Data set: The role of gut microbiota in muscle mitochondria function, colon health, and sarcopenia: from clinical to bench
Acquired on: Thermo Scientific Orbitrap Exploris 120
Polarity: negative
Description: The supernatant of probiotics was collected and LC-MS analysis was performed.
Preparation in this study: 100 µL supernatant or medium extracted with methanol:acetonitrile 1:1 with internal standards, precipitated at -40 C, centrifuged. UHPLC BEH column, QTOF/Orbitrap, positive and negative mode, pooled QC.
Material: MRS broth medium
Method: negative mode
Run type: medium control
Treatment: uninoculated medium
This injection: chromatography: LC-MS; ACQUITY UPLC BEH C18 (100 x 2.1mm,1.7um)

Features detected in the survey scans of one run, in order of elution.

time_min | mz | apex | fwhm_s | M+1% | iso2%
4.35 | 591.6 | 2.0e5 | 4 | - | -
4.36 | 503.0 | 1.7e6 | 3 | - | -
4.36 | 171.0 | 7.2e5 | 5 | - | -
4.36 | 229.0 | 4.4e5 | 5 | - | -
4.37 | 155.0 | 9.7e5 | 4 | - | -
4.37 | 470.8 | 8.9e5 | 3 | - | -
4.37 | 425.0 | 6.9e5 | 3 | - | -
4.37 | 600.9 | 5.6e5 | 3 | - | -
4.38 | 311.0 | 1.2e6 | 4 | - | -
4.38 | 506.9 | 5.8e5 | 3 | - | -
4.40 | 475.7 | 1.7e6 | 3 | - | -
4.40 | 412.9 | 8.1e5 | 3 | - | -
4.40 | 318.1 | 6.4e5 | 2 | - | -
4.40 | 317.1 | 6.2e5 | 5 | - | -
4.40 | 245.1 | 4.9e5 | 7 | - | -
4.40 | 158.9 | 4.7e5 | 5 | - | -
4.40 | 510.8 | 4.1e5 | 3 | - | -
4.41 | 292.9 | 8.0e5 | 3 | - | -
4.41 | 476.2 | 7.9e5 | 3 | - | -
4.41 | 255.2 | 6.7e5 | 13 | - | -
4.41 | 680.3 | 5.0e5 | 4 | - | -
4.41 | 680.8 | 4.3e5 | 3 | - | -
4.42 | 473.7 | 5.8e5 | 7 | - | -
4.42 | 618.2 | 3.1e5 | 3 | - | -
4.42 | 474.2 | 3.1e5 | 4 | - | -
4.42 | 953.5 | 2.8e5 | 4 | - | -
4.43 | 174.9 | 6.6e5 | 9 | - | -
4.43 | 313.5 | 3.5e5 | 5 | - | -
4.43 | 507.2 | 3.3e5 | 4 | - | -
4.43 | 531.1 | 3.1e5 | 5 | - | -
4.44 | 730.8 | 9.6e5 | 3 | 40 | -
4.44 | 628.1 | 7.2e5 | 4 | - | -
4.44 | 392.2 | 5.8e5 | 3 | - | -
4.44 | 433.1 | 4.4e5 | 7 | - | -
4.44 | 304.1 | 2.6e5 | 3 | - | -
4.44 | 327.2 | 2.1e5 | 3 | - | -
4.44 | 221.1 | 2.1e5 | 5 | - | -
4.45 | 335.2 | 1.5e6 | 6 | - | -
4.45 | 547.2 | 8.4e5 | 3 | - | -
4.45 | 547.7 | 4.5e5 | 3 | - | -
4.45 | 661.3 | 3.8e5 | 4 | - | -
4.45 | 938.4 | 3.1e5 | 3 | - | -
4.45 | 789.4 | 2.6e5 | 3 | - | -
4.45 | 611.1 | 2.5e5 | 6 | - | -
4.45 | 378.2 | 2.3e5 | 3 | - | -
4.46 | 637.3 | 1.0e6 | 3 | - | -
4.46 | 637.8 | 7.4e5 | 3 | - | -
4.46 | 333.1 | 6.7e5 | 3 | - | -
4.46 | 836.9 | 5.9e5 | 3 | 35 | -
4.46 | 660.8 | 5.5e5 | 4 | - | -
4.46 | 341.1 | 3.6e5 | 3 | - | -
4.46 | 746.3 | 3.5e5 | 3 | - | -
4.46 | 700.3 | 3.2e5 | 3 | - | -
4.47 | 521.2 | 1.1e6 | 3 | - | -
4.47 | 375.1 | 8.5e5 | 3 | - | -
4.47 | 837.4 | 4.5e5 | 4 | - | -
4.47 | 275.1 | 4.2e5 | 3 | - | -
4.47 | 143.0 | 3.3e5 | 15 | - | -
4.47 | 515.7 | 2.6e5 | 3 | - | -
4.47 | 619.2 | 2.3e5 | 4 | - | -
4.47 | 379.1 | 2.0e5 | 5 | - | -
4.47 | 281.2 | 1.6e5 | 25 | - | -
4.47 | 1012.0 | 1.2e5 | 5 | - | -
4.48 | 600.3 | 4.1e5 | 3 | - | -
4.48 | 552.3 | 3.4e5 | 4 | - | -
4.48 | 584.3 | 3.4e5 | 3 | - | -
4.48 | 160.1 | 1.5e5 | 5 | - | -
4.48 | 216.0 | 1.5e5 | 6 | - | -
4.50 | 333.5 | 1.1e6 | 3 | - | -
4.50 | 668.1 | 7.1e5 | 3 | - | -
4.50 | 548.8 | 7.0e5 | 3 | - | -
4.50 | 549.2 | 4.5e5 | 4 | - | -
4.50 | 587.2 | 2.6e5 | 3 | - | -
4.50 | 493.2 | 2.5e5 | 3 | - | -
4.50 | 535.2 | 1.9e5 | 3 | - | -
4.50 | 99.0 | 1.8e5 | 5 | - | -
4.50 | 708.8 | 1.6e5 | 4 | - | -
4.50 | 708.3 | 1.5e5 | 5 | - | -
4.50 | 470.2 | 1.2e5 | 4 | - | -
4.50 | 551.3 | 1.2e5 | 3 | - | -
4.50 | 149.0 | 9.5e4 | 5 | - | -
4.51 | 762.8 | 1.5e6 | 3 | - | -
4.51 | 364.2 | 6.5e5 | 3 | - | -
4.51 | 519.7 | 4.9e5 | 3 | - | -
4.51 | 844.9 | 4.3e5 | 4 | - | -
4.51 | 845.4 | 3.8e5 | 3 | 41 | -
4.51 | 796.9 | 3.4e5 | 3 | - | -
4.51 | 559.7 | 3.4e5 | 2 | - | -
4.51 | 520.8 | 3.1e5 | 3 | - | -
4.51 | 560.2 | 2.5e5 | 3 | - | -
4.51 | 334.0 | 2.3e5 | 4 | - | -
4.51 | 462.2 | 2.1e5 | 3 | - | -
4.51 | 1041.5 | 1.9e5 | 3 | - | -
4.51 | 478.6 | 1.8e5 | 6 | - | -
4.51 | 714.8 | 1.7e5 | 3 | - | -
4.51 | 715.3 | 1.3e5 | 7 | - | -
4.52 | 436.2 | 4.4e5 | 5 | - | -
4.52 | 586.3 | 3.4e5 | 5 | - | -
4.52 | 492.2 | 2.1e5 | 5 | - | -
4.52 | 616.3 | 2.1e5 | 3 | - | -
4.52 | 599.6 | 1.8e5 | 3 | - | -
4.52 | 592.7 | 1.6e5 | 3 | - | -
4.52 | 610.6 | 1.5e5 | 3 | - | -
4.52 | 345.2 | 1.5e5 | 3 | - | -
4.53 | 547.8 | 8.7e5 | 2 | - | -
4.53 | 394.2 | 5.2e5 | 3 | - | -
4.53 | 572.3 | 4.1e5 | 3 | - | -
4.53 | 548.3 | 4.0e5 | 3 | - | -
4.53 | 741.8 | 3.6e5 | 3 | - | -
4.53 | 742.3 | 2.6e5 | 3 | - | -
4.53 | 627.1 | 2.3e5 | 3 | - | -
4.53 | 238.1 | 1.1e5 | 34 | - | -
4.53 | 465.2 | 1.0e5 | 4 | - | -
4.54 | 557.3 | 4.3e5 | 3 | - | -
4.54 | 625.3 | 4.0e5 | 5 | - | -
4.54 | 624.8 | 3.6e5 | 5 | - | -
4.54 | 426.6 | 2.2e5 | 3 | - | -
4.54 | 655.3 | 2.1e5 | 3 | - | -
4.54 | 521.7 | 1.8e5 | 6 | - | -
4.54 | 512.2 | 1.6e5 | 5 | - | -
4.54 | 886.4 | 1.6e5 | 3 | - | -
4.54 | 540.3 | 1.2e5 | 5 | - | -
4.54 | 463.2 | 1.1e5 | 4 | - | -
4.55 | 666.8 | 7.1e5 | 3 | - | -
4.55 | 667.1 | 3.4e5 | 3 | - | -
4.55 | 247.1 | 2.8e5 | 5 | - | -
4.55 | 242.1 | 2.6e5 | 5 | - | -
4.55 | 299.2 | 1.6e5 | 4 | - | -
4.55 | 870.4 | 1.5e5 | 10 | - | -
4.55 | 869.9 | 1.1e5 | 3 | - | -
4.55 | 706.3 | 1.0e5 | 3 | - | -
4.56 | 85.0 | 1.1e6 | 14 | - | -
4.56 | 214.5 | 1.0e6 | 4 | - | -
4.56 | 158.0 | 9.0e5 | 3 | 19 | -
4.56 | 757.8 | 6.2e5 | 4 | - | -
4.56 | 194.0 | 5.4e5 | 5 | - | -
4.56 | 255.2 | 5.4e5 | 7 | 30 | -
4.56 | 426.0 | 5.4e5 | 3 | - | -
4.56 | 171.0 | 5.0e5 | 5 | - | -
4.56 | 172.0 | 4.9e5 | 4 | - | -
4.56 | 410.9 | 3.7e5 | 4 | - | -
4.56 | 300.0 | 3.4e5 | 3 | - | -
4.56 | 119.0 | 3.1e5 | 57 | - | -
4.56 | 145.1 | 2.4e5 | 7 | - | -
4.56 | 528.9 | 2.1e5 | 3 | - | -
4.56 | 788.3 | 1.8e5 | 4 | - | -
4.56 | 589.3 | 1.8e5 | 8 | - | -
4.56 | 742.8 | 1.7e5 | 5 | - | -
4.56 | 115.0 | 1.5e5 | 29 | - | -
4.56 | 572.7 | 1.4e5 | 5 | - | -
4.56 | 419.0 | 1.2e5 | 5 | - | -
4.56 | 1067.5 | 1.1e5 | 5 | - | -
4.56 | 589.7 | 1.1e5 | 4 | - | -
4.56 | 968.9 | 9.0e4 | 5 | - | -
4.57 | 313.0 | 1.6e6 | 4 | - | -
4.57 | 505.0 | 9.5e5 | 4 | - | -
4.57 | 429.0 | 9.3e5 | 4 | 24 | 17
4.57 | 295.0 | 7.2e5 | 5 | - | -
4.57 | 229.5 | 7.2e5 | 7 | - | -
4.57 | 445.0 | 6.9e5 | 3 | - | -
4.57 | 230.0 | 6.6e5 | 4 | - | -
4.57 | 843.9 | 6.0e5 | 3 | - | -
4.57 | 474.2 | 5.3e5 | 3 | - | -
4.57 | 978.8 | 4.5e5 | 3 | - | -
4.57 | 600.8 | 4.3e5 | 3 | - | -
4.57 | 259.0 | 3.6e5 | 3 | - | -
4.57 | 263.0 | 3.5e5 | 3 | - | -
4.57 | 294.0 | 3.0e5 | 5 | - | -
4.57 | 550.2 | 3.0e5 | 2 | - | -
4.57 | 422.1 | 2.7e5 | 3 | - | -
4.57 | 542.9 | 2.1e5 | 4 | - | -
4.57 | 1019.4 | 2.1e5 | 3 | - | -
4.57 | 509.2 | 1.6e5 | 5 | - | -
4.57 | 142.0 | 1.5e5 | 8 | - | -
4.57 | 705.8 | 1.4e5 | 5 | - | -
4.57 | 297.2 | 1.3e5 | 33 | - | -
4.57 | 662.3 | 8.2e4 | 7 | - | -
4.58 | 843.4 | 7.6e5 | 3 | 28 | -
4.58 | 628.8 | 5.6e5 | 3 | - | -
4.58 | 979.1 | 5.2e5 | 3 | - | -
4.58 | 781.4 | 4.0e5 | 2 | 36 | -
4.58 | 629.3 | 4.0e5 | 3 | - | -
4.58 | 629.8 | 3.7e5 | 3 | - | -
4.58 | 487.2 | 3.6e5 | 3 | - | -
4.58 | 630.3 | 3.0e5 | 4 | - | -
4.58 | 599.1 | 2.1e5 | 3 | - | -
4.58 | 269.2 | 1.3e5 | 33 | - | -
4.58 | 689.3 | 1.0e5 | 3 | - | -
4.59 | 667.3 | 1.2e6 | 3 | - | -
4.59 | 667.8 | 6.9e5 | 5 | - | -
4.59 | 901.4 | 6.3e5 | 3 | 67 | -
4.59 | 446.2 | 4.8e5 | 3 | - | -
4.59 | 632.3 | 3.4e5 | 4 | - | -
4.59 | 626.3 | 3.1e5 | 3 | - | -
4.59 | 978.4 | 2.8e5 | 5 | 97 | -
4.59 | 632.8 | 1.9e5 | 7 | - | -
4.59 | 353.1 | 1.8e5 | 4 | - | -
4.59 | 1018.9 | 1.4e5 | 3 | - | -
4.59 | 460.0 | 1.2e5 | 8 | - | -
4.59 | 144.0 | 1.2e5 | 7 | - | -
